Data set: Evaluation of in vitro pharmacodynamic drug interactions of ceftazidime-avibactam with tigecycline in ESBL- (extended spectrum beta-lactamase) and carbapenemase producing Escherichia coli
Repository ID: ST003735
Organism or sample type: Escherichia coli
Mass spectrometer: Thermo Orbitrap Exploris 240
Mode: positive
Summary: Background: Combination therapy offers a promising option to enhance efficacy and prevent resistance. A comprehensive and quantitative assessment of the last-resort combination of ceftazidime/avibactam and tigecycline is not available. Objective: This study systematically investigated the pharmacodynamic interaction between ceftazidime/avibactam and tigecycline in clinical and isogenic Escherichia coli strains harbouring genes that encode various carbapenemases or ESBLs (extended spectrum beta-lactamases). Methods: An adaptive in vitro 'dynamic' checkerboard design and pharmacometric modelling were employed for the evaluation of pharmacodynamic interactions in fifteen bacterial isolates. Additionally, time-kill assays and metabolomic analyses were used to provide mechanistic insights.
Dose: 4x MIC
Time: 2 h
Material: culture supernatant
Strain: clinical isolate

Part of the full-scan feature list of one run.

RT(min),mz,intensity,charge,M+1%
11.22,566.7737,6.1e5,-,-
11.24,375.2235,3.5e6,1,20
11.24,289.2000,2.9e6,1,7
11.24,274.2124,2.2e6,1,14
11.25,575.3981,6.4e5,1,25
11.27,376.1712,3.4e6,1,16
11.27,84.0442,5.8e5,-,-
11.28,201.0868,4.0e6,1,9
11.28,72.0806,3.6e6,-,-
11.28,387.1872,1.8e6,1,16
11.28,604.2818,1.1e6,1,26
11.28,690.4020,7.3e5,1,36
11.30,625.3407,5.9e6,1,30
11.30,120.0654,3.8e6,-,-
11.30,313.1743,3.0e6,2,32
11.30,207.0974,1.3e6,1,9
11.30,225.1232,9.2e5,1,14
11.31,342.1769,4.6e6,1,16
11.31,317.2180,2.1e6,1,15
11.33,166.0861,6.0e6,-,-
11.33,150.0582,3.6e6,-,-
11.33,375.2059,1.8e6,1,20
11.33,240.0978,1.1e6,1,13
11.33,321.1919,8.9e5,-,-
11.33,388.1825,7.3e5,1,22
11.33,665.3609,7.2e5,1,37
11.33,410.1645,5.7e5,-,-
11.35,334.1796,2.0e6,2,31
11.35,584.3395,1.5e6,1,26
11.35,330.2021,6.9e5,1,22
11.36,601.3408,1.9e6,1,29
11.36,746.3821,1.2e6,1,43
11.38,440.2375,1.1e6,-,-
11.38,641.3760,1.1e6,1,40
11.38,375.2348,1.0e6,1,18
11.38,472.2035,6.2e5,1,19
11.38,255.1339,6.0e5,-,-
11.41,558.3238,2.9e6,1,25
11.41,218.1134,1.9e6,1,10
11.41,486.2918,1.9e6,1,25
11.41,451.2297,7.2e5,1,27
11.42,241.0793,1.5e6,1,8
11.42,320.1449,7.5e5,1,17
11.42,374.1555,6.4e5,-,-
11.42,501.2300,6.4e5,1,21
11.42,440.7394,5.8e5,2,31
11.45,408.2219,7.5e5,2,26
11.45,156.0766,6.5e5,-,-
11.47,166.0861,6.0e6,-,-
11.47,72.0806,3.4e6,-,-
11.47,277.1268,6.2e5,-,-
11.47,256.1423,6.0e5,-,-
11.47,237.1344,5.9e5,-,-
11.48,403.2297,4.3e6,1,17
11.50,476.2823,5.6e6,1,23
11.50,260.1867,1.5e6,-,-
11.50,356.1926,8.4e5,1,21
11.50,312.1664,7.2e5,-,-
11.51,278.1529,1.0e6,1,15
11.51,517.2248,9.6e5,1,19
11.51,402.2456,7.5e5,-,-
11.51,600.2614,6.0e5,-,-
11.51,644.3354,5.9e5,1,29
11.53,90.0548,3.6e6,-,-
11.53,150.0581,3.6e6,-,-
11.53,72.0806,3.4e6,-,-
11.53,472.2146,1.3e6,1,27
11.53,440.1661,8.7e5,1,24
11.53,643.3515,7.0e5,1,42
11.53,296.1093,6.7e5,-,-
11.53,564.2381,6.3e5,-,-
11.53,259.1289,6.2e5,-,-
11.55,542.2563,2.1e6,-,-
11.55,632.3354,6.9e5,1,28
11.55,253.0855,6.0e5,-,-
11.56,519.3859,3.0e6,1,29
11.56,260.2057,2.4e6,-,-
11.56,602.3249,1.7e6,-,-
11.56,485.2350,1.5e6,-,-
11.56,282.1786,1.4e6,1,13
11.56,357.2494,1.3e6,-,-
11.56,373.2444,6.0e5,-,-
11.56,84.0806,5.8e5,-,-
11.56,133.0606,5.8e5,-,-
11.58,129.1021,8.1e5,-,-
11.59,597.3346,4.4e6,1,28
11.59,242.1862,4.2e6,1,14
11.59,261.1938,2.9e6,-,-
11.59,554.3038,1.7e6,1,24
11.59,379.2085,9.8e5,1,15
11.59,147.1127,9.4e5,-,-
11.59,86.0947,8.6e5,-,-
11.59,604.2814,7.5e5,1,24
11.59,65.0496,6.6e5,-,-
11.59,207.0974,6.6e5,-,-
11.61,74.0599,1.4e6,-,-
11.62,205.0817,2.6e6,-,-
11.62,810.3613,2.4e6,1,40
11.62,294.1670,1.7e6,1,13
11.62,416.1661,8.7e5,1,19
11.62,630.2720,7.4e5,1,33
11.62,416.2612,6.5e5,-,-
11.64,514.2867,7.3e5,1,29
11.64,352.0629,6.9e5,-,-
11.64,248.1241,6.6e5,-,-
11.65,497.2084,1.6e6,1,18
11.67,271.0898,4.1e6,1,10
11.67,250.1051,1.0e6,-,-
11.67,287.0638,6.4e5,-,-
11.68,375.2236,4.7e6,1,20
11.68,417.2453,2.7e6,1,15
11.68,213.0869,8.4e5,-,-
11.70,504.2771,2.5e6,1,22
11.70,350.1556,9.4e5,1,16
11.70,594.7904,6.0e5,2,50
11.71,418.2181,3.4e6,1,22
11.71,497.2826,2.2e6,1,22
11.71,347.2287,1.5e6,1,18
11.73,249.1451,3.3e6,2,26
11.73,120.0654,3.2e6,-,-
11.73,362.1555,1.9e6,1,16
11.73,374.1556,1.3e6,1,16
11.73,257.1607,1.2e6,2,21
11.73,444.1722,7.1e5,1,19
11.73,444.2814,5.9e5,-,-
11.75,295.0956,4.7e6,1,13
11.75,317.1453,1.1e6,1,14
11.75,573.2507,9.8e5,1,30
11.75,471.2922,9.5e5,-,-
11.75,189.0868,8.9e5,-,-
11.75,187.0712,6.4e5,-,-
11.75,382.1720,6.0e5,-,-
11.75,361.2079,5.9e5,-,-
11.75,189.1344,5.6e5,-,-
11.76,299.1000,5.7e6,1,10
11.76,110.0712,4.2e6,-,-
11.76,184.0732,2.5e6,-,-
11.76,553.2905,1.6e6,2,54
11.76,192.0865,1.2e6,-,-
11.76,376.1713,1.1e6,1,15
11.76,427.1820,9.6e5,1,20
11.76,346.2212,7.7e5,-,-
11.76,226.0821,7.2e5,-,-
11.78,74.0235,3.6e6,-,-
11.78,331.2337,1.1e6,1,19
11.78,373.1716,9.4e5,1,16
11.78,156.0719,8.2e5,-,-
11.79,416.1593,2.4e6,1,18
11.79,157.0736,1.3e6,-,-
11.79,138.0580,8.2e5,-,-
11.81,166.0861,5.2e6,-,-
11.81,70.0286,1.3e6,-,-
11.81,319.9935,9.9e5,-,-
11.81,453.0310,9.3e5,1,19
11.82,306.1592,5.5e6,1,11
11.84,120.0654,2.9e6,-,-
11.85,156.0723,1.9e6,-,-
11.85,460.2509,6.7e5,1,17
11.87,158.0808,9.5e5,-,-
11.88,86.0963,4.7e6,-,-
11.88,72.0806,3.0e6,-,-
11.88,448.1823,6.1e5,-,-
11.90,526.2977,7.1e5,1,26
11.90,122.0799,6.5e5,-,-
11.90,116.0693,6.2e5,-,-
11.92,294.1670,4.8e6,1,17
11.92,163.0711,1.6e6,-,-
11.92,821.4251,7.8e5,-,-
11.93,205.0817,5.0e6,1,8
11.93,86.0963,4.8e6,-,-
11.93,157.0736,2.5e6,1,6
11.93,275.1843,2.3e6,1,7
11.93,411.7184,1.9e6,-,-
11.93,187.0712,8.6e5,-,-
11.93,452.2023,7.3e5,-,-
11.93,280.1488,6.6e5,-,-
11.93,407.2286,6.4e5,1,21
11.95,254.1267,8.2e5,1,22
11.95,178.0585,6.1e5,-,-
11.96,274.1774,1.1e6,-,-
11.96,70.0638,1.0e6,-,-
11.96,115.0879,6.6e5,-,-
11.96,95.0603,6.1e5,-,-
11.98,411.2166,4.8e6,1,10
11.98,156.0787,4.2e6,1,6
11.98,235.1188,4.1e6,1,15
11.98,175.1439,2.9e6,1,11
11.98,156.0810,1.1e6,-,-
11.98,375.2348,1.0e6,-,-
11.99,414.2708,9.1e5,1,23
11.99,498.3030,6.8e5,1,28
11.99,333.2129,5.7e5,-,-
12.01,166.0861,5.8e6,-,-
12.01,331.2336,1.2e6,1,21
12.02,189.1596,7.0e6,1,9
12.02,246.1743,1.7e6,-,-
12.02,469.2764,1.0e6,1,27
12.02,268.1629,9.1e5,-,-
12.02,246.1702,9.0e5,-,-
12.04,491.3547,5.2e6,1,25
